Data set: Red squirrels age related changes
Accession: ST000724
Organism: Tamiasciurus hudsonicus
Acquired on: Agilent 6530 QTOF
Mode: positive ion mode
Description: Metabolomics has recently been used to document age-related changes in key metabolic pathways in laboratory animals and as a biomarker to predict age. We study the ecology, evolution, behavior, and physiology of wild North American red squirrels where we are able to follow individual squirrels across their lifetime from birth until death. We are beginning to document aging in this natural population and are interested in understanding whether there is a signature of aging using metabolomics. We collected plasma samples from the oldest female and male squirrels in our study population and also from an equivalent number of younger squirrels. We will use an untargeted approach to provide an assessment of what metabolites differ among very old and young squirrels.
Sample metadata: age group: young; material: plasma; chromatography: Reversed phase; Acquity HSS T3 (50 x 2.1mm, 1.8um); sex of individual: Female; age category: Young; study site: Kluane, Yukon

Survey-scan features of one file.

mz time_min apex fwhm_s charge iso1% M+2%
750.542 25.36 2.5e4 4 1 46 23
728.559 25.37 5.9e4 5 1 46 12
776.563 25.37 3.0e4 4 1 49 18
824.615 25.37 2.0e4 5 1 56 -
768.588 25.39 2.8e4 5 1 49 -
746.606 25.40 8.4e4 6 1 46 13
812.617 25.43 7.3e5 9 1 51 15
759.638 25.43 1.4e5 5 1 49 12
781.619 25.43 2.7e4 6 1 54 -
834.599 25.44 2.2e5 10 1 51 -
425.785 25.44 3.9e4 9 2 53 -
794.604 25.47 3.7e4 6 1 53 -
752.560 25.50 1.1e5 5 1 47 14
774.544 25.51 3.2e4 5 1 47 -
824.616 25.52 4.6e4 6 1 52 19
762.602 25.54 8.6e4 6 1 45 12
820.620 25.54 2.2e4 6 1 57 -
685.437 25.54 2.2e4 5 1 46 12
785.599 25.54 1.6e4 4 - - -
784.585 25.55 3.1e4 6 - - -
770.605 25.56 2.9e4 5 1 51 -
778.574 25.56 3.4e4 5 1 50 21
800.616 25.59 1.9e5 6 1 50 14
728.560 25.59 1.1e5 5 1 44 14
750.541 25.59 3.8e4 5 1 50 -
822.602 25.60 7.7e4 6 1 52 -
818.604 25.66 9.6e4 4 1 51 -
796.622 25.66 2.4e5 5 1 51 14
776.557 25.68 3.0e4 5 1 50 -
754.575 25.70 1.1e5 5 1 46 13
810.599 25.71 2.1e5 11 1 50 -
413.785 25.72 3.9e4 9 2 48 -
788.617 25.73 1.0e6 7 1 50 14
772.623 25.75 2.5e5 7 1 49 13
794.603 25.76 4.7e4 11 1 48 -
730.576 25.78 1.8e5 5 1 43 11
752.557 25.79 5.1e4 6 1 45 -
812.658 25.81 5.4e4 5 1 26 -
833.650 25.84 3.0e4 5 1 55 20
795.628 25.92 1.6e4 5 - - -
773.648 25.93 3.2e4 6 1 43 12
615.496 25.95 2.1e4 5 1 43 12
814.634 26.00 1.9e5 13 1 51 15
836.615 26.00 1.2e5 12 1 52 -
838.630 26.01 3.5e4 9 1 44 -
935.732 26.05 4.7e4 21 1 63 -
799.654 26.08 1.9e4 11 1 46 12
186.982 26.13 1.6e4 67 - - -
702.555 26.16 1.9e4 24 - - -
798.638 26.16 2.7e4 11 - - -
616.565 26.20 2.4e4 6 1 41 10
756.592 26.20 2.0e4 9 1 48 26
641.514 26.21 1.5e5 6 1 41 10
748.623 26.22 2.5e4 6 1 47 -
569.369 26.22 1.9e4 5 1 39 17
99.969 26.22 1.6e4 67 - - -
799.665 26.23 1.7e4 6 - - -
701.551 26.25 3.8e4 24 - - -
168.983 26.26 3.9e4 66 - - -
730.576 26.27 1.9e4 6 1 50 17
184.986 26.28 3.9e4 67 - - -
802.633 26.28 2.4e4 9 1 50 19
145.955 26.31 1.8e4 67 1 9 -
369.353 26.36 2.4e4 30 1 33 -
671.574 26.36 2.0e4 28 - - -
669.560 26.37 2.5e4 36 1 51 -
695.576 26.37 2.5e4 26 1 53 17
927.744 26.37 2.1e4 36 - - -
143.959 26.41 4.6e4 67 - - -
774.640 26.47 6.6e4 8 1 48 15
796.621 26.48 3.6e4 6 1 49 -
787.671 26.49 1.4e5 7 1 50 13
809.653 26.49 6.3e4 6 1 51 15
754.574 26.49 1.6e4 7 1 46 -
732.593 26.51 3.9e4 7 1 47 15
703.566 26.56 2.1e4 32 1 50 -
790.637 26.59 2.3e4 8 1 51 16
835.670 26.62 7.3e4 6 1 52 15
813.687 26.63 1.5e5 8 1 51 15
901.729 26.74 1.7e5 42 1 62 22
896.772 26.74 2.2e4 44 1 68 -
878.732 26.76 1.5e4 46 - - -
617.513 26.78 3.1e4 6 1 43 12
84.960 26.79 3.8e4 67 1 2 -
882.761 26.81 2.0e4 15 - - -
816.651 26.82 3.7e4 7 1 54 17
907.773 26.84 2.3e4 23 1 69 -
877.731 26.86 2.6e4 50 - - -
881.759 26.86 3.4e4 15 - - -
919.739 26.86 3.2e4 22 - - -
813.912 26.90 2.7e4 5 1 54 18
84.952 26.92 3.8e4 9 1 2 -
168.994 26.93 3.6e4 9 - - -
143.965 26.94 4.3e4 9 - - -
800.876 26.95 1.6e4 9 1 60 22
920.003 26.96 4.0e4 9 1 64 -
369.424 26.96 1.7e4 9 - - -
878.983 26.97 1.5e4 9 1 69 -
883.013 26.99 2.2e4 9 - - -
905.015 26.99 1.8e4 9 - - -
186.998 26.99 1.6e4 9 1 13 -
904.000 27.00 4.5e4 11 - - -
908.035 27.00 2.7e4 12 1 60 -
704.756 27.00 2.2e4 10 - - -
145.960 27.00 1.6e4 9 - - -
919.740 27.01 3.7e4 10 - - -
703.566 27.04 4.6e4 13 1 48 -
369.352 27.05 1.8e4 47 - - -
168.983 27.06 3.6e4 97 - - -
143.959 27.08 4.2e4 97 - - -
643.530 27.10 7.6e4 6 1 42 11
877.734 27.10 2.5e4 38 - - -
801.687 27.17 8.2e4 10 1 50 15
823.669 27.18 2.0e4 7 1 56 19
184.986 27.22 3.7e4 97 - - -
933.724 27.31 1.6e4 32 - - -
881.759 27.31 4.7e4 85 - - -
882.762 27.36 2.9e4 84 - - -
907.773 27.37 3.5e4 95 1 62 -
909.737 27.40 2.1e4 37 1 62 -
842.665 27.45 2.6e4 9 1 55 19
644.596 27.59 2.0e4 7 1 47 11
912.758 27.62 1.5e4 55 - - -
911.733 27.63 2.5e4 48 - - -
915.708 27.71 2.8e4 39 - - -
916.712 27.74 1.6e4 40 - - -
903.745 27.86 3.2e5 72 1 63 -
898.787 27.88 4.5e4 71 - - -
815.702 27.97 1.0e5 11 1 53 15
837.684 27.97 2.2e4 7 1 53 19
926.818 28.06 1.9e4 71 1 68 27
899.790 28.11 2.9e4 71 - - -
905.752 28.12 6.7e4 72 - - -
687.570 28.27 2.2e4 20 1 50 16
701.549 28.30 3.7e4 22 1 50 -
936.737 28.38 1.7e4 39 - - -
935.734 28.41 2.7e4 39 - - -
84.960 28.46 4.2e4 97 - - -
658.612 28.50 1.8e4 8 1 44 12
938.752 28.59 2.4e4 25 - - -
899.036 28.61 2.4e4 22 1 67 -
882.002 28.61 2.1e4 36 1 62 -
935.998 28.63 1.8e4 16 - - -
939.017 28.66 2.6e4 33 1 38 -
938.012 28.70 4.3e4 33 - - -
672.795 29.58 3.2e4 9 1 52 13
